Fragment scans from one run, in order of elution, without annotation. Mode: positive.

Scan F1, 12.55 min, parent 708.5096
m/z 55.0294 intensiteit 5
m/z 439.2015 intensiteit 12
m/z 495.2638 intensiteit 100
m/z 551.3257 intensiteit 77
m/z 607.3881 intensiteit 21

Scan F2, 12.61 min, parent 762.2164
m/z 91.0568 intensiteit 36
m/z 167.0549 intensiteit 59
m/z 169.0510 intensiteit 24
m/z 239.0943 intensiteit 41
m/z 241.0916 intensiteit 23
m/z 299.0609 intensiteit 72
m/z 300.0610 intensiteit 55
m/z 301.0583 intensiteit 100
m/z 302.0588 intensiteit 27
m/z 359.0273 intensiteit 30
m/z 360.0269 intensiteit 25
m/z 361.0251 intensiteit 67
m/z 362.0257 intensiteit 27
m/z 363.0222 intensiteit 21

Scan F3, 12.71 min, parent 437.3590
m/z 81.0164 intensiteit 1
m/z 92.8866 intensiteit 1
m/z 94.0020 intensiteit 1
m/z 106.9198 intensiteit 1
m/z 138.8324 intensiteit 2
m/z 149.9703 intensiteit 1
m/z 152.8509 intensiteit 1
m/z 196.2528 intensiteit 1
m/z 235.8891 intensiteit 2
m/z 241.7338 intensiteit 2
m/z 281.1386 intensiteit 1
m/z 304.9377 intensiteit 2
m/z 318.9898 intensiteit 2
m/z 437.3557 intensiteit 100

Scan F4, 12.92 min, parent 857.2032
m/z 67.9661 intensiteit 2
m/z 97.0151 intensiteit 2
m/z 152.0289 intensiteit 2
m/z 161.9714 intensiteit 2
m/z 295.2012 intensiteit 2
m/z 416.7532 intensiteit 3
m/z 478.9326 intensiteit 2
m/z 493.9104 intensiteit 2
m/z 577.4421 intensiteit 2
m/z 585.8527 intensiteit 2
m/z 676.2884 intensiteit 2
m/z 757.3578 intensiteit 2
m/z 844.8928 intensiteit 2
m/z 857.2012 intensiteit 100

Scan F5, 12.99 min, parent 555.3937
m/z 117.9524 intensiteit 6
m/z 121.0621 intensiteit 7
m/z 147.9372 intensiteit 6
m/z 177.8469 intensiteit 5
m/z 184.9956 intensiteit 6
m/z 196.9474 intensiteit 7
m/z 313.1793 intensiteit 30
m/z 314.1838 intensiteit 60
m/z 315.1772 intensiteit 100
m/z 341.2917 intensiteit 5
m/z 385.1786 intensiteit 6
m/z 421.9420 intensiteit 6
m/z 439.8195 intensiteit 6
m/z 555.3948 intensiteit 24

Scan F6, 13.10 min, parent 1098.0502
m/z 112.9036 intensiteit 6
m/z 151.1731 intensiteit 6
m/z 155.8251 intensiteit 6
m/z 156.0049 intensiteit 6
m/z 315.2273 intensiteit 6
m/z 559.5143 intensiteit 44
m/z 560.5172 intensiteit 100
m/z 561.5215 intensiteit 50
m/z 585.6949 intensiteit 7
m/z 632.5815 intensiteit 6
m/z 731.2443 intensiteit 7
m/z 756.7613 intensiteit 7
m/z 933.4357 intensiteit 6
m/z 1070.3983 intensiteit 10

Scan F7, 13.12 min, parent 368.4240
m/z 368.0623 intensiteit 1
m/z 368.1487 intensiteit 1
m/z 368.2479 intensiteit 14
m/z 368.3333 intensiteit 10
m/z 368.3932 intensiteit 2
m/z 368.4233 intensiteit 100

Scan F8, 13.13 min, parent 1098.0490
m/z 54.0528 intensiteit 7
m/z 62.0348 intensiteit 6
m/z 102.1281 intensiteit 6
m/z 123.0411 intensiteit 6
m/z 140.8538 intensiteit 7
m/z 154.8487 intensiteit 6
m/z 160.9480 intensiteit 8
m/z 285.8270 intensiteit 7
m/z 451.2108 intensiteit 6
m/z 559.5148 intensiteit 59
m/z 560.5164 intensiteit 100
m/z 561.5199 intensiteit 53
m/z 582.6918 intensiteit 7
m/z 884.0954 intensiteit 8

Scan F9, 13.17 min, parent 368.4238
m/z 133.0997 intensiteit 1
m/z 368.4231 intensiteit 100

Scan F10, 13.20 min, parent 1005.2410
m/z 73.9759 intensiteit 4
m/z 167.8825 intensiteit 6
m/z 240.8907 intensiteit 5
m/z 270.1354 intensiteit 4
m/z 348.0949 intensiteit 4
m/z 488.1904 intensiteit 5
m/z 748.3593 intensiteit 4
m/z 760.8771 intensiteit 5
m/z 891.4289 intensiteit 5
m/z 987.3744 intensiteit 4
m/z 1005.2379 intensiteit 100

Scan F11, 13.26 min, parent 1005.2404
m/z 60.0254 intensiteit 4
m/z 87.9018 intensiteit 4
m/z 124.0336 intensiteit 4
m/z 131.0620 intensiteit 4
m/z 199.0641 intensiteit 4
m/z 201.9857 intensiteit 4
m/z 205.0091 intensiteit 3
m/z 297.2462 intensiteit 4
m/z 450.1719 intensiteit 4
m/z 450.3502 intensiteit 4
m/z 470.3557 intensiteit 4
m/z 706.7427 intensiteit 4
m/z 707.3248 intensiteit 5
m/z 1005.2368 intensiteit 100

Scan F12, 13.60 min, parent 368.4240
m/z 353.2263 intensiteit 1
m/z 368.4235 intensiteit 100

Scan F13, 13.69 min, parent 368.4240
m/z 368.0577 intensiteit 1
m/z 368.1482 intensiteit 1
m/z 368.2476 intensiteit 13
m/z 368.3328 intensiteit 10
m/z 368.4234 intensiteit 100

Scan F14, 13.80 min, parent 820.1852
m/z 91.0568 intensiteit 51
m/z 114.0728 intensiteit 26
m/z 149.0443 intensiteit 27
m/z 167.0548 intensiteit 100
m/z 239.0942 intensiteit 85
m/z 241.0908 intensiteit 27
m/z 299.0608 intensiteit 54
m/z 355.0687 intensiteit 56
m/z 356.0693 intensiteit 29
m/z 357.0663 intensiteit 41
m/z 359.0269 intensiteit 37
m/z 418.9952 intensiteit 31
m/z 420.9921 intensiteit 33
m/z 477.0004 intensiteit 32

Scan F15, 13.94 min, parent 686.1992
m/z 91.0567 intensiteit 37
m/z 114.0726 intensiteit 21
m/z 167.0549 intensiteit 29
m/z 225.0422 intensiteit 24
m/z 239.0943 intensiteit 41
m/z 241.0915 intensiteit 16
m/z 299.0603 intensiteit 15
m/z 355.0685 intensiteit 22
m/z 356.0676 intensiteit 14
m/z 357.0649 intensiteit 24
m/z 359.0270 intensiteit 94
m/z 360.0272 intensiteit 46
m/z 361.0250 intensiteit 100
m/z 431.0901 intensiteit 13

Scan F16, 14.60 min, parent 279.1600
m/z 62.0229 intensiteit 17
m/z 73.0444 intensiteit 17
m/z 138.0434 intensiteit 17
m/z 149.0227 intensiteit 100
m/z 173.0945 intensiteit 16
m/z 201.0899 intensiteit 20
m/z 219.1007 intensiteit 44
m/z 219.8074 intensiteit 17
m/z 261.1474 intensiteit 19
m/z 279.1588 intensiteit 47

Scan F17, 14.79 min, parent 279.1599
m/z 107.9273 intensiteit 15
m/z 108.0079 intensiteit 16
m/z 129.1253 intensiteit 15
m/z 148.8310 intensiteit 15
m/z 149.0229 intensiteit 100
m/z 172.1882 intensiteit 16
m/z 191.1044 intensiteit 16
m/z 191.1411 intensiteit 17
m/z 201.0900 intensiteit 15
m/z 203.8248 intensiteit 15
m/z 219.1013 intensiteit 24
m/z 261.1116 intensiteit 26
m/z 261.1476 intensiteit 17
m/z 279.1607 intensiteit 67

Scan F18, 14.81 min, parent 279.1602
m/z 60.9069 intensiteit 12
m/z 70.0613 intensiteit 13
m/z 72.0021 intensiteit 12
m/z 127.1280 intensiteit 14
m/z 132.0567 intensiteit 13
m/z 149.0232 intensiteit 100
m/z 191.1064 intensiteit 23
m/z 194.8193 intensiteit 13
m/z 198.8314 intensiteit 12
m/z 219.1007 intensiteit 32
m/z 233.1173 intensiteit 14
m/z 261.1478 intensiteit 18
m/z 279.1595 intensiteit 47

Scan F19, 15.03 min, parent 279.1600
m/z 87.8775 intensiteit 13
m/z 118.9354 intensiteit 13
m/z 149.0230 intensiteit 100
m/z 169.9582 intensiteit 14
m/z 191.1048 intensiteit 23
m/z 205.1208 intensiteit 22
m/z 219.1008 intensiteit 45
m/z 219.1360 intensiteit 26
m/z 233.1163 intensiteit 31
m/z 233.1529 intensiteit 20
m/z 261.1114 intensiteit 27
m/z 261.1474 intensiteit 28
m/z 275.9210 intensiteit 12
m/z 279.1592 intensiteit 39

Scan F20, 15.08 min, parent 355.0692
m/z 73.0467 intensiteit 8
m/z 91.0568 intensiteit 100
m/z 114.0726 intensiteit 33
m/z 199.2388 intensiteit 3
m/z 236.0875 intensiteit 3
m/z 253.2159 intensiteit 3
m/z 264.8653 intensiteit 4
m/z 268.9772 intensiteit 38
m/z 285.0086 intensiteit 90
m/z 286.9875 intensiteit 29
m/z 303.0186 intensiteit 48
m/z 304.9994 intensiteit 7
m/z 339.0389 intensiteit 4
m/z 355.0690 intensiteit 82

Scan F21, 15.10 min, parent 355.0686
m/z 73.0466 intensiteit 4
m/z 91.0568 intensiteit 100
m/z 93.0367 intensiteit 6
m/z 114.0725 intensiteit 28
m/z 268.9775 intensiteit 36
m/z 272.9441 intensiteit 3
m/z 281.9097 intensiteit 3
m/z 285.0082 intensiteit 82
m/z 286.9878 intensiteit 33
m/z 303.0192 intensiteit 53
m/z 305.0011 intensiteit 5
m/z 320.0008 intensiteit 4
m/z 339.0405 intensiteit 4
m/z 355.0688 intensiteit 85

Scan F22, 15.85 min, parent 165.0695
m/z 93.0699 intensiteit 1
m/z 109.0645 intensiteit 1
m/z 109.1008 intensiteit 1
m/z 119.0852 intensiteit 1
m/z 123.0797 intensiteit 2
m/z 137.0592 intensiteit 2
m/z 137.0955 intensiteit 2
m/z 140.0620 intensiteit 1
m/z 147.0441 intensiteit 1
m/z 147.0793 intensiteit 2
m/z 165.0691 intensiteit 100

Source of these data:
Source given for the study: environmental samples
MS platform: Q Exactive
Setting: GOSHIP cruise, Pacific, deep water (>500 m)
Material: deep seawater dissolved organic matter
Project: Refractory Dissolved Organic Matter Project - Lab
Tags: dissolved organic matter
Accession: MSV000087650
